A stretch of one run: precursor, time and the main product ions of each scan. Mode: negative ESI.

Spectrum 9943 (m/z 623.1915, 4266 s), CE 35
339.117:5 340.173:8 365.172:53 366.128:62 367.138:18 383.050:7 384.200:10 460.232:8 503.337:38 504.208:100 505.172:25

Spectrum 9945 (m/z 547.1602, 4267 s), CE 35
197.023:40 233.068:30 258.060:15 373.182:68 385.396:100 387.379:22 429.191:41 451.219:48 460.416:19 466.802:27 477.505:57 483.125:59 484.432:40 487.197:55 501.414:98 503.251:56 511.580:52 517.372:28 519.231:16 520.861:32 527.465:40 529.368:80

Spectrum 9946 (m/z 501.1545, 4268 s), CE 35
217.111:12 261.110:69 381.117:100

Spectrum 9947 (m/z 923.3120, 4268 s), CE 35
340.232:8 520.349:6 553.388:10 567.276:10 568.420:6 701.199:11 727.676:23 728.407:38 729.317:56 731.456:9 747.509:7 748.481:31 749.294:47 761.065:7 782.348:13 783.296:30 862.244:7 876.388:32 877.391:64 889.307:17 906.586:54 907.324:100

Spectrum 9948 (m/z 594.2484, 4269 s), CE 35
390.408:7 441.440:9 454.334:11 466.251:10 467.481:9 480.267:7 484.284:87 485.332:46 498.429:60 499.397:36 516.323:48 517.306:47 518.328:86 519.257:57 542.345:56 543.354:18 550.320:100 551.397:64 560.362:14 561.407:8 576.248:72 577.357:51

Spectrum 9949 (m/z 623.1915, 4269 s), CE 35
339.089:5 340.141:9 341.212:3 365.175:56 366.155:65 367.220:14 383.077:6 384.157:6 460.346:7 503.273:39 504.182:100 505.135:24

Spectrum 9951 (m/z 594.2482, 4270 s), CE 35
390.283:4 397.462:5 415.369:6 416.351:4 440.463:8 454.196:6 466.243:5 484.295:67 498.381:44 516.376:44 518.230:66 532.073:7 542.258:39 550.287:100 560.332:6 562.230:4 576.240:40

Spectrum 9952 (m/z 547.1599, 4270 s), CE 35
175.035:11 281.215:12 283.335:19 357.209:38 359.385:26 373.272:31 378.275:12 381.153:38 385.274:9 391.311:24 420.361:19 429.270:64 442.146:22 460.436:34 485.464:28 501.085:29 502.358:60 503.334:40 509.141:18 511.368:33 528.748:37 529.665:100

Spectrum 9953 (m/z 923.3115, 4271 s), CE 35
549.697:6 552.297:5 567.138:9 568.310:7 569.383:5 712.439:4 728.168:35 729.365:56 730.533:19 731.409:7 747.379:11 748.424:18 749.214:12 783.394:14 833.694:4 876.628:25 877.420:39 881.410:4 888.819:4 889.454:8 906.345:29 907.305:100

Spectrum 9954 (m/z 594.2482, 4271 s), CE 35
384.390:7 390.432:6 415.398:5 416.321:9 440.344:11 466.292:6 484.276:43 485.346:27 498.405:41 499.452:27 516.293:37 517.263:48 518.310:46 519.298:32 531.239:6 542.248:38 543.272:21 550.238:100 551.322:65 561.378:7 576.263:63 577.291:31

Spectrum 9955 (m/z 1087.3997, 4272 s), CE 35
712.948:8 835.708:4 861.294:6 873.411:79 891.551:21 911.178:4 927.500:13 945.577:4 1021.487:13 1028.089:3 1037.317:4 1039.451:14 1040.644:4 1043.694:4 1051.426:13 1055.432:4 1057.500:86 1069.309:100 1072.365:3

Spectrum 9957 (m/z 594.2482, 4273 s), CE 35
415.409:3 440.364:7 454.438:6 466.316:8 484.364:41 498.354:37 510.402:3 516.316:63 518.298:47 532.373:4 542.334:29 550.335:100 560.295:7 562.235:4 576.221:47

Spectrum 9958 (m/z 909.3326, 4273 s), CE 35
685.297:4 699.472:8 711.355:4 712.456:15 713.389:100 715.512:3 727.328:8 733.474:15 767.455:24 861.441:87 873.412:9 891.346:88

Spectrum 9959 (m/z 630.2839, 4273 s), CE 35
210.187:3 254.150:16 272.188:100 306.080:5 357.292:21 501.094:13 583.941:8 611.670:7 612.416:4

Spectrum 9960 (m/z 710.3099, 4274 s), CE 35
288.325:17 306.130:100 326.375:23 357.339:20 377.951:11 450.191:13 506.207:20 510.766:19 538.693:22 601.882:27 608.549:17 620.774:12 631.318:14 649.341:10 665.594:28 666.396:24 671.140:25 673.443:12 678.207:27 692.145:64 694.056:31 694.686:24

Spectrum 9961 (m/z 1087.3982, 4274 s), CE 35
767.379:5 861.539:6 873.423:44 1021.500:3 1039.376:8 1051.438:7 1057.395:61 1069.323:100

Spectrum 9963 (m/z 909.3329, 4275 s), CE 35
699.256:8 711.341:4 712.312:11 713.431:60 715.626:3 727.437:13 733.427:16 767.364:30 861.439:95 873.513:11 891.365:100

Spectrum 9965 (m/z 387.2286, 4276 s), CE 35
221.088:100 341.204:23 343.294:8 369.378:5

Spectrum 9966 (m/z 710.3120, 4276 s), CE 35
246.054:7 254.079:22 272.172:8 306.120:100 343.949:7 352.284:8 378.981:12 417.115:14 437.284:10 477.250:11 564.242:10 572.573:9 587.385:11 622.295:7 636.178:11 645.990:7 648.225:16 663.677:9 665.177:9 673.882:15 692.064:33 693.253:22

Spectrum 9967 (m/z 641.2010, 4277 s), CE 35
253.980:4 275.128:6 310.971:7 313.139:10 329.055:10 375.028:5 415.107:5 431.234:6 487.201:39 489.294:35 503.327:100 505.353:36 512.609:5 521.151:28 527.377:12 545.294:34 547.012:5 597.417:13 605.515:14 608.861:8 611.295:15 623.155:57

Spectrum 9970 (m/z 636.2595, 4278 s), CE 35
210.185:7 236.217:7 254.146:100 272.184:55 288.118:44 306.118:16 320.399:4 324.212:6 378.127:14 394.401:19 428.189:4 462.493:4 475.061:4 507.180:21 560.411:7 574.083:5 576.373:9 584.404:7 592.804:9 600.254:4 604.343:19 618.272:58

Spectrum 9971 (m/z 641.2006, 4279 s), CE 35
267.289:17 299.147:17 310.959:28 326.948:13 329.030:23 414.897:16 473.175:12 487.260:94 489.135:11 503.233:100 505.152:40 515.292:9 521.179:17 527.238:34 540.118:13 545.324:55 568.290:14 586.704:10 594.274:19 596.820:17 623.314:70 624.277:20

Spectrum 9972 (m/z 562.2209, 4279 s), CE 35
269.174:21 431.236:5 484.387:4 510.363:19 518.294:5 528.395:12 544.275:100

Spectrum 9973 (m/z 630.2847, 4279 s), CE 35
179.068:6 210.060:3 254.005:16 255.094:3 272.146:100 273.135:16 357.244:24 358.298:3 420.064:4 461.422:6 512.311:4 529.601:6 566.260:3 585.162:7 587.354:3 612.823:3 613.661:4

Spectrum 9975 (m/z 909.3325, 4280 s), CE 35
699.361:7 711.467:6 712.455:17 713.409:46 714.427:23 715.406:4 727.383:14 728.411:9 733.397:20 734.406:7 767.367:27 768.467:15 861.419:85 862.397:51 873.366:8 874.566:8 891.399:100 892.410:58

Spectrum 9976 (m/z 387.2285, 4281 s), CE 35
221.090:100 222.078:92 259.157:3 317.396:4 341.818:11 344.293:12 369.670:3 370.388:6 371.410:11

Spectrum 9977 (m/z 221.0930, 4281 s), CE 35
149.993:70 151.102:5 162.081:39 203.181:29 204.033:100

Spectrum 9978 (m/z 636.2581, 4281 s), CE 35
210.057:6 254.113:100 272.195:85 288.094:36 306.002:40 378.184:9 394.147:7 414.241:3 437.354:4 463.095:4 464.529:4 487.473:4 506.579:4 507.291:13 517.210:6 532.042:5 576.497:11 592.351:5 597.373:22 600.274:5 618.317:78 621.002:6

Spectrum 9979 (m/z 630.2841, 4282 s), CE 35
210.089:6 254.111:8 255.071:3 272.204:100 273.166:8 357.260:10 358.180:11 563.160:5 612.316:4

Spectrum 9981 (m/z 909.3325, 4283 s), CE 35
699.440:5 700.410:5 711.298:4 712.401:19 713.387:49 714.375:30 715.447:4 727.393:17 728.470:9 733.351:17 734.465:9 767.370:28 768.388:22 861.415:73 862.445:72 873.448:11 874.362:8 891.386:100 892.421:77

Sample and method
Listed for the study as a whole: Petroselinum crispum, blank sample
Instrument: LTQ-FT (Thermo Fisher Scientific)
Sample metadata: organism: Petroselinum crispum; treatment: cultivation shelf grown; cultivar: Paramount
Title: LC-MS analysis of parsley
Accession: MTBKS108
